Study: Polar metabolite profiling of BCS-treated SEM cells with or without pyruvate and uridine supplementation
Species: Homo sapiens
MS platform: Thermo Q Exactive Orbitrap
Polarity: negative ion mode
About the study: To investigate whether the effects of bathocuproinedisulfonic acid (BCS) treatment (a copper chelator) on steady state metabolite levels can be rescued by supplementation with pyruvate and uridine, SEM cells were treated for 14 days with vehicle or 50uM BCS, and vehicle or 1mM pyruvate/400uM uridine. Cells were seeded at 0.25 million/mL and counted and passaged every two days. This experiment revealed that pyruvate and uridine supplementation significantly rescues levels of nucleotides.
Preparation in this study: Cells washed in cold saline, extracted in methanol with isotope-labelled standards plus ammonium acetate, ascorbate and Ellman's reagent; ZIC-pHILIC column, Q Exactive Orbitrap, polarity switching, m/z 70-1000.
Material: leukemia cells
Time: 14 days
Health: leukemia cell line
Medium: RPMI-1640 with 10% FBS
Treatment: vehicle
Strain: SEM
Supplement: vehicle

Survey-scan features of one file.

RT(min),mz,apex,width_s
5.57,217.986,6.2e6,107
5.57,257.963,5.4e6,6
5.57,258.093,4.0e6,5
5.57,395.179,3.5e6,9
5.57,225.997,2.5e6,6
5.57,153.988,2.3e6,7
5.57,212.984,1.8e6,12
5.57,258.025,1.8e6,35
5.60,87.996,6.9e6,15
5.60,123.999,4.8e6,38
5.60,164.989,2.9e6,18
5.62,790.941,4.5e8,64
5.62,153.997,1.9e8,98
5.62,122.991,4.0e7,50
5.62,87.885,2.2e7,23
5.62,87.883,6.1e6,23
5.62,88.107,2.7e6,16
5.62,234.969,2.2e6,18
5.62,154.995,2.0e6,6
5.64,394.965,2.4e9,99
5.64,276.987,1.5e7,75
5.64,277.975,4.8e6,20
5.64,258.091,4.7e6,9
5.64,395.914,2.3e6,22
5.64,307.022,1.8e6,13
5.65,138.020,2.7e7,102
5.65,245.981,8.9e6,101
5.65,199.982,6.6e6,98
5.65,395.172,4.9e6,9
5.65,321.984,4.8e6,34
5.65,795.939,3.4e6,26
5.65,139.985,3.2e6,85
5.65,394.764,2.7e6,4
5.65,134.007,2.4e6,57
5.65,138.991,2.3e6,10
5.65,138.968,2.0e6,13
5.65,352.981,1.5e6,13
5.67,257.999,5.3e6,6
5.67,257.874,4.6e6,7
5.67,259.970,3.9e6,73
5.67,258.004,3.3e6,15
5.67,154.963,2.9e6,23
5.67,201.021,2.8e6,23
5.67,197.977,1.5e6,6
5.69,154.996,1.7e6,6
5.71,258.010,5.2e6,6
5.74,395.007,3.9e6,4
5.74,228.012,2.7e7,9
5.74,272.002,8.2e6,9
5.77,758.970,7.7e6,41
5.77,198.014,4.9e6,15
5.77,269.039,4.6e6,11
5.77,129.019,4.4e6,6
5.77,594.977,1.9e6,10
5.79,89.024,1.1e7,16
5.79,181.992,7.5e6,24
5.79,130.087,3.1e6,19
5.79,80.965,2.8e6,16
5.79,219.175,2.0e6,47
5.82,138.002,3.6e6,24
5.82,123.015,1.5e6,22
5.84,380.986,1.4e6,25
5.84,167.004,5.1e6,25
5.84,255.233,2.2e6,85
5.87,94.980,2.4e6,27
5.88,257.981,3.8e8,3
5.88,306.985,1.3e8,3
5.88,350.975,1.6e7,3
5.88,260.991,1.4e7,3
5.88,275.979,9.1e6,3
5.88,303.975,8.9e6,3
5.88,273.976,8.7e6,3
5.88,394.912,6.4e6,3
5.88,395.020,6.0e6,4
5.88,394.924,5.5e6,3
5.88,261.979,5.1e6,3
5.88,276.987,5.0e6,3
5.88,395.009,3.6e6,4
5.88,233.982,2.9e6,3
5.88,586.992,1.9e6,25
5.88,242.981,1.8e6,3
5.88,277.994,1.4e6,3
5.88,245.981,1.4e6,3
5.88,227.005,1.4e6,3
5.89,91.022,1.6e6,22
5.91,111.009,3.8e6,7
5.91,99.009,3.4e6,9
5.91,112.988,2.9e6,7
5.98,390.036,1.7e6,28
5.99,391.033,7.0e6,27
6.01,111.009,5.6e6,7
6.04,129.019,2.7e7,28
6.04,191.020,1.5e7,38
6.04,347.026,4.2e6,16
6.04,85.029,3.3e6,16
6.06,190.036,5.2e6,25
6.06,175.025,1.5e6,24
6.09,173.009,1.4e7,24
6.09,99.009,6.3e6,21
6.09,111.009,6.1e6,7
